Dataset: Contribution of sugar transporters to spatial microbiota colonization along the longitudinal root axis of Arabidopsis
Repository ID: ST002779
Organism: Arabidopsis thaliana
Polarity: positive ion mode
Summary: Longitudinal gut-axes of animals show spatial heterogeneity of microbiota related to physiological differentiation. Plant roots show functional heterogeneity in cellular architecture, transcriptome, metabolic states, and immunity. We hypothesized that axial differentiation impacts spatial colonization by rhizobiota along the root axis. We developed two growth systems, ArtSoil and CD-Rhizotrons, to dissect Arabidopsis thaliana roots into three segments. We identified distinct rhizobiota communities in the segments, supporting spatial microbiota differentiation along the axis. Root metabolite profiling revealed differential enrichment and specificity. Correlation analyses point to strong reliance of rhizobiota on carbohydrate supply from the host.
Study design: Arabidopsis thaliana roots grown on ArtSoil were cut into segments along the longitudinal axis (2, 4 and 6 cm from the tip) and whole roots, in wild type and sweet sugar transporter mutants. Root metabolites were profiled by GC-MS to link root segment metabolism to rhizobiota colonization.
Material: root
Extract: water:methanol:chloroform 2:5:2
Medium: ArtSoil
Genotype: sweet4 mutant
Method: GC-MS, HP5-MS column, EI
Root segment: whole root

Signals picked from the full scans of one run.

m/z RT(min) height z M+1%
266.0 22.15 2.6e3 - -
361.2 22.15 1.9e4 1 36
450.2 22.15 7.2e3 - -
339.1 22.15 5.6e3 1 30
451.2 22.15 4.1e3 1 41
319.1 22.15 3.7e3 - -
325.0 22.15 2.9e3 - -
279.0 22.15 2.4e3 - -
295.1 22.15 1.2e4 1 33
341.0 22.15 1.1e4 1 34
282.0 22.15 1.1e4 - -
283.0 22.15 7.2e3 1 29
369.1 22.15 5.2e3 - -
504.1 22.15 4.4e3 - -
206.0 22.15 3.3e3 - -
401.0 22.15 2.9e3 - -
245.0 22.15 2.7e3 - -
370.1 22.15 2.4e3 - -
403.0 22.15 2.2e3 - -
431.1 22.16 7.4e3 1 33
235.0 22.16 3.3e3 - -
503.2 22.16 7.8e3 - -
505.1 22.16 3.1e3 1 38
236.0 22.18 2.2e3 - -
169.1 22.19 1.0e4 1 20
315.1 22.19 1.1e4 1 27
230.1 22.19 6.4e3 - -
258.1 22.19 3.5e3 - -
259.0 22.19 2.8e3 - -
300.0 22.19 2.4e3 - -
467.5 22.32 4.3e3 1 43
203.0 22.32 3.5e3 - -
378.2 22.43 3.5e3 1 38
455.4 22.53 2.9e3 1 37
329.0 22.66 2.4e3 - -
236.0 22.67 2.2e3 - -
119.0 22.68 7.0e3 - -
134.0 22.68 4.7e3 - -
227.0 22.70 2.7e3 - -
271.1 22.75 7.2e3 1 25
157.0 22.75 2.9e3 - -
169.0 22.75 8.5e3 1 18
265.0 22.75 4.6e3 - -
319.1 22.75 3.6e3 1 32
206.1 22.75 3.1e3 - -
229.1 22.75 3.1e3 - -
245.0 22.75 3.0e3 - -
129.0 22.75 1.1e4 - -
264.1 22.75 1.1e4 - -
243.1 22.75 7.4e3 1 29
219.1 22.75 7.0e3 - -
234.0 22.75 3.2e3 - -
266.0 22.75 2.1e3 - -
450.2 22.76 3.4e3 - -
155.0 22.76 2.9e3 - -
315.1 22.87 3.3e3 - -
211.0 22.87 2.6e3 1 23
297.1 22.87 2.2e3 - -
223.0 22.87 3.0e3 - -
401.0 22.87 2.3e3 1 42
429.1 22.88 1.3e4 1 46
295.1 22.88 6.9e3 1 31
431.1 22.88 4.2e3 1 38
415.0 22.88 2.8e3 - -
221.1 22.88 1.9e4 - -
355.1 22.88 1.7e4 1 35
357.1 22.88 5.6e3 1 30
503.1 22.88 4.5e3 1 47
222.0 22.88 5.4e3 - -
369.1 22.88 3.3e3 - -
487.2 23.04 9.0e3 1 45
323.1 23.06 2.9e3 - -
482.4 23.14 3.3e3 1 39
297.1 23.20 1.3e4 1 28
232.0 23.21 7.8e3 - -
231.0 23.22 3.1e3 - -
273.2 23.32 3.0e3 - -
340.3 23.32 2.5e3 - -
161.1 23.32 1.1e4 - -
130.1 23.32 9.7e3 - -
71.1 23.32 9.5e3 - -
91.0 23.32 8.0e3 - -
146.1 23.32 6.1e3 - -
155.1 23.32 5.6e3 - -
259.2 23.32 4.6e3 - -
134.0 23.32 4.6e3 - -
106.0 23.32 4.0e3 - -
122.1 23.32 3.1e3 - -
227.1 23.32 2.5e3 - -
118.0 23.32 2.5e3 - -
110.1 23.32 2.3e3 - -
367.3 23.32 2.0e4 1 32
121.1 23.32 1.6e4 - -
95.1 23.32 1.5e4 - -
107.1 23.32 1.4e4 - -
255.2 23.32 1.3e4 1 25
81.1 23.32 1.2e4 - -
159.1 23.32 1.2e4 - -
105.1 23.32 1.1e4 - -
109.1 23.32 1.0e4 - -
97.1 23.32 9.7e3 - -
163.1 23.32 8.8e3 - -
143.1 23.32 8.5e3 - -
203.1 23.32 6.8e3 - -
85.1 23.32 6.0e3 - -
189.1 23.32 5.9e3 - -
123.1 23.32 5.8e3 - -
215.1 23.32 5.2e3 - -
132.0 23.32 4.5e3 - -
315.2 23.32 4.1e3 - -
125.0 23.32 4.0e3 - -
289.2 23.32 3.9e3 1 26
199.1 23.32 3.8e3 - -
187.1 23.32 3.7e3 - -
185.0 23.32 3.4e3 - -
229.1 23.32 3.3e3 - -
144.0 23.32 3.2e3 - -
162.1 23.32 3.2e3 - -
245.1 23.32 2.9e3 - -
136.0 23.32 2.7e3 - -
241.1 23.32 2.7e3 - -
94.1 23.32 2.6e3 - -
274.2 23.32 2.4e3 - -
228.1 23.32 2.2e3 - -
472.4 23.33 1.9e4 1 43
145.1 23.33 1.5e4 - -
119.0 23.33 1.4e4 - -
342.3 23.33 1.1e4 - -
261.2 23.33 8.9e3 1 25
93.1 23.33 7.7e3 - -
160.1 23.33 7.5e3 - -
120.1 23.33 7.2e3 - -
83.1 23.33 7.2e3 - -
213.1 23.33 7.0e3 - -
457.4 23.33 6.4e3 1 36
173.1 23.33 6.0e3 - -
177.1 23.33 5.8e3 - -
67.0 23.33 5.6e3 - -
157.1 23.33 4.5e3 - -
137.1 23.33 4.2e3 - -
201.1 23.33 3.7e3 - -
151.1 23.33 3.5e3 - -
108.1 23.33 3.5e3 - -
247.2 23.33 3.3e3 - -
179.0 23.33 3.3e3 - -
171.0 23.33 3.3e3 - -
158.0 23.33 3.0e3 - -
174.1 23.33 2.6e3 - -
354.3 23.33 2.5e3 - -
214.1 23.33 2.4e3 - -
220.1 23.33 2.3e3 - -
92.0 23.33 2.3e3 - -
172.0 23.33 2.1e3 - -
288.2 23.33 2.1e3 - -
111.1 23.33 6.0e3 - -
175.1 23.33 5.8e3 - -
233.1 23.33 4.2e3 - -
260.2 23.33 2.7e3 - -
257.1 23.34 5.9e3 - -
258.1 23.34 3.6e3 - -
361.1 23.34 3.5e3 - -
132.0 23.52 5.0e3 - -
296.2 23.52 2.6e3 - -
105.1 23.52 1.7e4 - -
97.1 23.52 1.7e4 1 15
213.1 23.52 1.6e4 - -
93.1 23.52 1.5e4 - -
143.1 23.52 1.3e4 - -
109.1 23.52 1.3e4 - -
157.1 23.52 1.0e4 - -
71.1 23.52 9.7e3 - -
199.1 23.52 8.8e3 - -
283.1 23.52 8.6e3 1 26
120.1 23.52 8.3e3 - -
469.4 23.52 6.9e3 1 44
146.1 23.52 6.4e3 - -
175.1 23.52 6.3e3 - -
201.1 23.52 6.0e3 - -
243.1 23.52 5.6e3 - -
137.1 23.52 5.4e3 - -
82.1 23.52 4.9e3 - -
108.1 23.52 4.1e3 - -
94.1 23.52 4.1e3 - -
110.1 23.52 3.3e3 - -
212.1 23.52 3.2e3 - -
174.1 23.52 3.2e3 - -
172.1 23.52 3.1e3 - -
118.0 23.52 2.9e3 - -
318.2 23.52 2.8e3 - -
181.0 23.52 2.6e3 - -
92.0 23.52 2.6e3 - -
186.1 23.52 2.4e3 - -
128.0 23.52 2.4e3 - -
242.1 23.52 2.3e3 - -
164.1 23.52 2.2e3 - -
355.3 23.52 2.0e4 1 28
95.1 23.52 1.8e4 - -
131.0 23.52 1.8e4 - -
351.3 23.52 1.7e4 - -
107.1 23.52 1.7e4 - -
379.3 23.52 1.6e4 1 32
139.1 23.52 1.4e4 1 15
121.1 23.52 1.4e4 - -
161.1 23.52 1.4e4 1 19
135.1 23.52 1.3e4 - -
91.0 23.52 1.3e4 - -
282.1 23.52 1.2e4 - -
215.1 23.52 1.2e4 - -
354.3 23.52 1.1e4 - -
130.1 23.52 1.1e4 - -
117.0 23.52 9.7e3 - -
271.2 23.52 9.6e3 1 26
254.1 23.52 9.4e3 - -
123.1 23.52 8.7e3 - -
372.3 23.52 8.0e3 - -
185.1 23.52 7.5e3 - -
155.0 23.52 7.1e3 - -
211.1 23.52 7.1e3 - -
352.3 23.52 7.1e3 - -
158.1 23.52 7.0e3 - -
267.1 23.52 7.0e3 - -
171.1 23.52 6.9e3 - -
189.1 23.52 6.8e3 - -
160.1 23.52 6.6e3 - -
228.1 23.52 6.3e3 - -
169.1 23.52 6.1e3 - -
227.2 23.52 6.1e3 - -
187.1 23.52 6.0e3 - -
134.1 23.52 5.7e3 - -
163.1 23.52 5.6e3 - -
241.1 23.52 5.5e3 - -
229.1 23.52 5.1e3 - -
144.1 23.52 4.8e3 - -
106.0 23.52 4.4e3 - -
342.1 23.52 4.0e3 - -
240.1 23.52 3.9e3 - -
345.2 23.52 3.8e3 - -
203.1 23.52 3.8e3 - -
151.1 23.52 3.5e3 - -
373.2 23.52 3.5e3 1 27
225.1 23.52 3.2e3 - -
309.2 23.52 3.1e3 - -
330.2 23.52 2.9e3 - -
231.1 23.52 2.8e3 - -
196.1 23.52 2.7e3 - -
301.1 23.52 2.6e3 - -
268.1 23.52 2.6e3 - -
188.1 23.52 2.6e3 - -
386.2 23.52 2.3e3 - -
138.0 23.52 2.2e3 - -
198.1 23.52 2.2e3 - -
124.1 23.52 2.1e3 - -
119.1 23.52 1.9e4 - -
343.2 23.52 1.1e4 - -
173.1 23.52 1.1e4 - -
67.1 23.52 1.0e4 - -
344.2 23.52 6.8e3 - -
239.1 23.52 6.0e3 - -
197.1 23.52 5.7e3 - -
214.2 23.52 5.5e3 - -
295.2 23.52 3.9e3 - -
156.0 23.52 3.9e3 - -
353.3 23.52 3.9e3 - -
216.1 23.52 3.6e3 - -
273.2 23.52 3.5e3 - -
183.1 23.52 3.2e3 - -
178.1 23.52 2.7e3 - -
200.1 23.52 2.4e3 - -
142.0 23.52 2.4e3 - -
365.3 23.52 2.2e3 - -
371.2 23.52 2.1e3 - -
122.0 23.53 3.4e3 - -
125.1 23.53 3.0e3 - -
136.0 23.53 2.6e3 - -
182.1 23.53 2.2e3 - -
285.1 23.53 2.1e3 - -
315.1 23.61 4.2e3 - -
231.0 23.67 4.4e3 - -
229.1 23.67 3.2e3 - -
230.1 23.67 2.6e3 - -
232.1 23.67 1.5e4 - -
129.0 23.67 1.4e4 - -
103.0 23.67 1.1e4 - -
169.0 23.67 1.1e4 1 20
271.1 23.67 9.5e3 1 29
305.1 23.67 5.9e3 - -
262.1 23.67 4.4e3 - -
319.1 23.67 4.3e3 - -
216.0 23.67 2.6e3 - -
206.1 23.67 2.4e3 - -
218.1 23.68 1.6e4 - -
243.1 23.68 1.0e4 1 28
205.1 23.68 6.4e3 - -
320.1 23.68 5.3e3 - -
233.0 23.68 4.4e3 - -
334.1 23.68 3.0e3 - -
332.1 23.68 2.5e3 - -
304.1 23.68 2.5e3 - -
260.1 23.68 2.4e3 - -
306.1 23.68 4.3e3 - -
245.1 23.68 3.7e3 - -
221.1 23.70 1.4e4 1 27
415.0 23.70 2.2e3 1 40
355.1 23.70 1.3e4 1 36
429.1 23.70 9.7e3 1 44
295.1 23.70 5.1e3 - -
431.1 23.70 3.3e3 1 37
369.1 23.70 2.4e3 - -
503.2 23.71 3.6e3 1 48
483.4 23.75 2.2e3 1 40
482.4 23.91 2.9e3 1 50
202.1 23.92 5.6e3 - -
297.1 23.92 3.1e3 - -
263.2 23.92 2.3e3 - -
371.3 23.92 2.2e3 - -
259.2 23.92 1.9e4 1 27
125.1 23.92 1.8e4 - -
106.1 23.92 1.7e4 - -
187.1 23.92 1.7e4 - -
179.1 23.92 1.1e4 - -
156.1 23.92 9.1e3 - -
92.1 23.92 9.1e3 - -
182.1 23.92 7.2e3 - -
178.1 23.92 7.0e3 - -
188.1 23.92 5.8e3 - -
80.1 23.92 5.4e3 - -
104.0 23.92 5.1e3 - -
211.1 23.92 4.7e3 - -
328.2 23.92 4.7e3 - -
315.2 23.92 4.4e3 - -
194.1 23.92 3.5e3 - -
206.1 23.92 3.5e3 - -
210.1 23.92 3.1e3 - -
180.1 23.92 3.1e3 - -
290.2 23.92 2.8e3 - -
134.1 23.92 2.1e4 - -
171.1 23.92 2.0e4 - -
158.1 23.92 1.9e4 - -
132.1 23.92 1.9e4 - -
185.1 23.92 1.9e4 - -
247.2 23.92 1.9e4 1 29
162.1 23.92 1.9e4 - -
108.1 23.92 1.8e4 - -
174.1 23.92 1.8e4 - -
144.1 23.92 1.7e4 - -
245.2 23.92 1.7e4 1 27
229.2 23.92 1.7e4 1 27
151.1 23.92 1.6e4 1 18
214.1 23.92 1.6e4 - -
99.1 23.92 1.5e4 1 14
273.2 23.92 1.4e4 - -
302.3 23.92 1.4e4 - -
169.1 23.92 1.3e4 - -
287.3 23.92 1.3e4 - -
228.2 23.92 1.3e4 - -
227.1 23.92 1.3e4 - -
221.2 23.92 1.2e4 - -
118.1 23.92 1.2e4 - -
115.0 23.92 1.2e4 - -
136.1 23.92 1.2e4 - -
231.2 23.92 1.2e4 - -
200.1 23.92 1.1e4 - -
288.3 23.92 1.1e4 - -
241.2 23.92 1.1e4 - -
110.1 23.92 1.1e4 - -
235.2 23.92 1.1e4 - -
234.2 23.92 1.0e4 - -
172.1 23.92 1.0e4 - -
103.0 23.92 9.9e3 - -
204.1 23.92 9.8e3 - -
193.1 23.92 9.4e3 - -
367.3 23.92 8.9e3 - -
181.1 23.92 8.7e3 - -
216.2 23.92 8.6e3 - -
183.1 23.92 8.5e3 - -
195.1 23.92 8.0e3 - -
141.1 23.92 7.4e3 - -
101.0 23.92 7.3e3 - -
301.2 23.92 7.0e3 - -
186.1 23.92 6.9e3 - -
353.3 23.92 6.5e3 - -
142.1 23.92 6.5e3 - -
484.4 23.92 6.4e3 - -
342.2 23.92 6.3e3 - -
254.1 23.92 6.2e3 - -
345.2 23.92 5.5e3 - -
339.3 23.92 5.5e3 - -
70.1 23.92 5.4e3 - -
168.0 23.92 5.3e3 - -
343.2 23.92 5.1e3 - -
153.1 23.92 4.9e3 - -
269.1 23.92 4.6e3 - -
170.1 23.92 4.2e3 - -
242.1 23.92 4.1e3 - -
68.0 23.92 3.8e3 - -
291.1 23.92 3.5e3 1 33
251.0 23.92 3.2e3 - -
166.1 23.92 3.2e3 - -
444.4 23.92 3.1e3 1 44
236.2 23.92 3.0e3 - -
